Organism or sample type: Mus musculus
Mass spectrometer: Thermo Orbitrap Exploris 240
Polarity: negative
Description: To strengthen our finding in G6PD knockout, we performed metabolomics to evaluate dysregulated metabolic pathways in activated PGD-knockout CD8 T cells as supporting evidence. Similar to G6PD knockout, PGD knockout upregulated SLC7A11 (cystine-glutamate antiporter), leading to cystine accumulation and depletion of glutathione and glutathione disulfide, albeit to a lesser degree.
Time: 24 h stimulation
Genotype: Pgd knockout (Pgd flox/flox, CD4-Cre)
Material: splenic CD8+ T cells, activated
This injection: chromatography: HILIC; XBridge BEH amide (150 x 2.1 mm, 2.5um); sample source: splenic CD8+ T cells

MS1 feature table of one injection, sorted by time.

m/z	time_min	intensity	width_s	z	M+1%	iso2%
215.067	10.53	1.6e5	7	-	-	-
171.066	10.53	1.5e5	17	1	8	15
346.992	10.53	1.5e5	6	-	-	-
200.986	10.53	1.3e5	7	-	-	-
77.007	10.53	1.3e5	8	-	-	-
226.083	10.53	1.3e5	7	-	-	-
125.007	10.53	1.0e5	7	-	-	-
676.196	10.53	8.1e4	14	2	90	-
108.979	10.53	6.6e4	10	-	-	-
208.011	10.53	6.2e4	7	-	-	-
289.130	10.53	6.1e4	8	-	-	-
278.057	10.53	5.9e4	5	-	-	-
117.019	10.53	5.8e4	8	-	-	-
277.129	10.53	5.7e4	12	-	-	-
256.094	10.53	5.1e4	5	-	-	-
145.014	10.53	4.9e4	7	-	-	-
283.119	10.53	4.9e4	7	-	-	-
476.083	10.53	4.8e4	4	-	-	-
200.068	10.53	4.7e4	5	-	-	-
215.093	10.53	4.6e4	18	-	-	-
306.040	10.53	4.4e4	6	-	-	-
205.108	10.53	4.2e4	7	-	-	-
125.005	10.53	4.1e4	7	-	-	-
171.041	10.53	4.1e4	7	-	-	-
366.946	10.53	4.1e4	6	-	-	-
243.124	10.53	4.0e4	15	-	-	-
245.103	10.53	4.0e4	7	-	-	-
227.067	10.53	3.6e4	6	-	-	-
72.993	10.55	4.3e5	9	1	2	9
499.051	10.55	2.7e5	5	1	8	19
521.033	10.55	1.2e5	8	-	-	-
185.082	10.55	8.8e4	7	-	-	-
321.026	10.55	8.4e4	8	-	-	-
624.067	10.55	7.3e4	5	-	-	-
141.031	10.55	6.8e4	5	-	-	-
374.036	10.55	6.6e4	5	-	-	-
247.119	10.55	6.4e4	7	-	-	-
396.018	10.55	6.1e4	8	-	-	-
286.978	10.55	5.9e4	17	-	-	-
227.693	10.55	5.3e4	4	-	-	-
646.049	10.55	4.6e4	5	-	-	-
79.957	10.55	4.1e4	5	-	-	-
165.041	10.56	4.1e5	9	1	4	-
99.045	10.56	2.6e5	6	-	-	-
357.108	10.56	1.8e5	11	1	19	-
543.015	10.56	5.0e4	11	-	-	-
411.126	10.56	3.5e4	7	-	-	-
418.000	10.58	9.5e4	17	-	-	-
239.004	10.58	6.2e4	12	-	-	-
94.981	10.61	6.6e5	6	-	-	-
343.006	10.61	7.8e4	17	-	-	-
297.973	10.61	6.8e4	7	-	-	-
217.108	10.61	6.5e4	15	-	-	-
198.075	10.64	1.0e5	20	1	6	-
233.103	10.64	8.0e4	18	1	10	-
146.082	10.64	4.5e4	18	-	-	-
119.017	10.66	2.0e5	54	-	-	-
116.929	10.66	1.4e5	18	-	-	-
202.049	10.66	6.2e4	15	-	-	-
127.077	10.66	6.1e4	14	-	-	-
217.993	10.66	5.1e4	16	-	-	-
114.936	10.66	4.3e4	14	-	-	-
278.014	10.66	3.8e4	36	-	-	-
165.020	10.70	3.0e5	18	-	-	-
172.958	10.78	3.8e5	13	-	-	-
194.906	10.78	3.2e5	13	-	-	-
236.953	10.78	4.3e4	23	-	-	-
181.010	10.80	6.6e4	19	-	-	-
204.913	10.80	4.8e4	15	-	-	-
135.030	10.83	6.0e5	8	-	-	-
188.940	10.83	1.5e5	18	-	-	-
196.995	10.83	1.5e5	21	-	-	-
204.971	10.83	7.6e4	18	-	-	-
154.948	10.83	5.9e4	21	-	-	-
228.932	10.83	5.8e4	15	-	-	-
195.906	10.83	4.3e4	21	-	-	-
71.014	10.91	1.9e5	4	-	-	-
265.083	10.91	1.9e5	8	1	11	-
116.929	10.91	1.6e5	11	-	-	-
173.082	10.91	1.4e5	8	1	6	-
236.879	10.91	3.4e4	44	-	-	-
113.025	10.93	5.5e5	4	-	-	-
145.042	10.93	1.9e5	5	-	-	-
99.006	10.93	1.4e5	14	-	-	-
163.052	10.93	1.2e5	4	-	-	-
209.067	10.93	3.6e4	30	-	-	-
94.981	10.95	6.7e5	29	-	-	-
125.900	10.95	3.4e5	28	1	1	-
115.031	10.95	2.8e5	5	-	-	-
130.087	10.95	1.8e5	62	-	-	-
103.031	10.95	1.4e5	5	-	-	-
245.002	10.95	3.5e4	10	-	-	-
135.030	10.97	7.4e5	23	-	-	-
73.021	10.97	1.2e5	5	-	-	-
278.981	10.97	7.1e4	19	-	-	-
132.868	10.99	3.1e5	43	-	-	-
134.866	10.99	2.7e5	27	-	-	-
181.079	10.99	6.0e4	7	-	-	-
116.972	10.99	5.0e4	5	-	-	-
121.041	10.99	5.0e4	6	-	-	-
